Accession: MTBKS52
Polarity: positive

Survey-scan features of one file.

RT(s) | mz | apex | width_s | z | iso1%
477 | 608.315 | 4.4e1 | 5 | - | -
477 | 566.296 | 3.4e1 | 3 | - | -
477 | 630.381 | 2.6e1 | 4 | - | -
478 | 641.247 | 5.6e1 | 6 | - | -
478 | 445.280 | 2.3e1 | 3 | - | -
478 | 130.009 | 1.7e1 | 7 | - | -
478 | 636.221 | 6.0e1 | 3 | - | -
478 | 485.285 | 5.5e1 | 4 | - | -
478 | 565.300 | 4.3e1 | 4 | - | -
479 | 547.287 | 8.3e1 | 3 | - | -
479 | 299.238 | 7.8e1 | 3 | - | -
479 | 529.275 | 3.3e1 | 3 | - | -
479 | 605.285 | 2.7e1 | 3 | - | -
480 | 141.959 | 4.4e1 | 13 | - | -
480 | 154.991 | 1.7e1 | 3 | - | -
481 | 186.957 | 5.9e1 | 23 | - | -
481 | 184.992 | 1.7e1 | 5 | - | -
481 | 111.520 | 1.6e1 | 19 | - | -
481 | 141.963 | 5.1e1 | 7 | - | -
481 | 115.965 | 2.1e1 | 6 | - | -
481 | 130.012 | 1.9e1 | 6 | - | -
482 | 143.962 | 1.6e1 | 7 | - | -
484 | 680.284 | 1.9e1 | 3 | - | -
484 | 602.351 | 2.0e1 | 3 | - | -
485 | 283.240 | 2.7e1 | 4 | - | -
485 | 111.985 | 2.7e1 | 11 | - | -
485 | 301.250 | 6.4e1 | 5 | - | -
485 | 557.155 | 3.5e1 | 3 | - | -
485 | 302.254 | 2.3e1 | 3 | - | -
485 | 169.979 | 2.2e1 | 7 | - | -
486 | 139.987 | 2.3e1 | 5 | - | -
486 | 156.970 | 1.5e1 | 7 | - | -
487 | 158.002 | 2.5e1 | 6 | - | -
488 | 110.018 | 2.9e1 | 47 | - | -
489 | 100.507 | 2.6e1 | 13 | - | -
490 | 149.022 | 3.7e1 | 4 | - | -
490 | 171.991 | 1.5e1 | 3 | - | -
490 | 113.964 | 6.3e1 | 18 | - | -
490 | 181.156 | 1.5e1 | 4 | - | -
491 | 141.962 | 5.3e1 | 7 | - | -
493 | 139.990 | 2.4e1 | 8 | - | -
493 | 130.007 | 1.6e1 | 5 | - | -
496 | 128.952 | 6.5e1 | 45 | - | -
496 | 100.509 | 2.1e1 | 8 | - | -
497 | 115.966 | 2.0e1 | 8 | - | -
498 | 141.958 | 4.7e1 | 6 | - | -
498 | 154.992 | 2.5e1 | 3 | - | -
498 | 111.983 | 2.3e1 | 9 | - | -
498 | 193.159 | 1.5e1 | 3 | - | -
500 | 228.196 | 6.8e1 | 9 | - | -
500 | 115.963 | 1.5e1 | 3 | - | -
500 | 186.957 | 5.0e1 | 9 | - | -
501 | 169.975 | 1.8e1 | 9 | - | -
501 | 241.881 | 1.7e1 | 11 | - | -
505 | 158.002 | 2.8e1 | 19 | - | -
505 | 155.105 | 2.5e1 | 2 | - | -
505 | 139.990 | 1.8e1 | 9 | - | -
506 | 130.966 | 5.8e1 | 26 | - | -
506 | 548.289 | 1.8e1 | 3 | - | -
507 | 547.277 | 3.7e1 | 4 | - | -
507 | 636.212 | 2.9e1 | 4 | - | -
507 | 186.960 | 4.2e1 | 9 | - | -
507 | 299.239 | 3.1e1 | 4 | - | -
507 | 100.508 | 2.0e1 | 17 | - | -
508 | 154.993 | 1.8e1 | 7 | - | -
508 | 497.309 | 1.5e1 | 4 | - | -
508 | 156.977 | 1.4e1 | 7 | - | -
509 | 139.984 | 2.0e1 | 7 | - | -
509 | 186.958 | 5.6e1 | 10 | - | -
510 | 112.016 | 5.4e1 | 39 | - | -
510 | 111.518 | 1.6e1 | 15 | - | -
511 | 113.965 | 6.5e1 | 9 | - | -
511 | 141.960 | 6.0e1 | 27 | - | -
513 | 241.889 | 1.7e1 | 8 | - | -
513 | 113.964 | 6.8e1 | 48 | - | -
513 | 111.983 | 2.5e1 | 11 | - | -
516 | 154.989 | 2.0e1 | 4 | - | -
519 | 130.969 | 6.3e1 | 11 | - | -
519 | 158.005 | 2.4e1 | 3 | - | -
523 | 154.994 | 2.1e1 | 4 | - | -
523 | 130.008 | 1.5e1 | 11 | - | -
523 | 130.965 | 5.1e1 | 12 | - | -
523 | 111.520 | 1.5e1 | 8 | - | -
524 | 536.326 | 3.3e1 | 3 | - | -
525 | 241.884 | 2.1e1 | 10 | - | -
526 | 274.274 | 3.0e1 | 4 | - | -
526 | 158.007 | 2.1e1 | 8 | - | -
526 | 158.001 | 3.0e1 | 9 | - | -
526 | 110.017 | 2.0e1 | 5 | - | -
527 | 159.963 | 1.7e1 | 6 | - | -
529 | 186.954 | 4.3e1 | 12 | - | -
529 | 111.516 | 1.5e1 | 5 | - | -
530 | 128.948 | 3.8e1 | 4 | - | -
530 | 139.990 | 2.5e1 | 8 | - | -
531 | 112.016 | 5.0e1 | 31 | - | -
532 | 476.272 | 3.9e1 | 3 | - | -
533 | 111.521 | 1.6e1 | 6 | - | -
533 | 115.968 | 2.0e1 | 8 | - | -
534 | 221.154 | 2.3e1 | 4 | - | -
534 | 364.128 | 2.9e1 | 3 | - | -
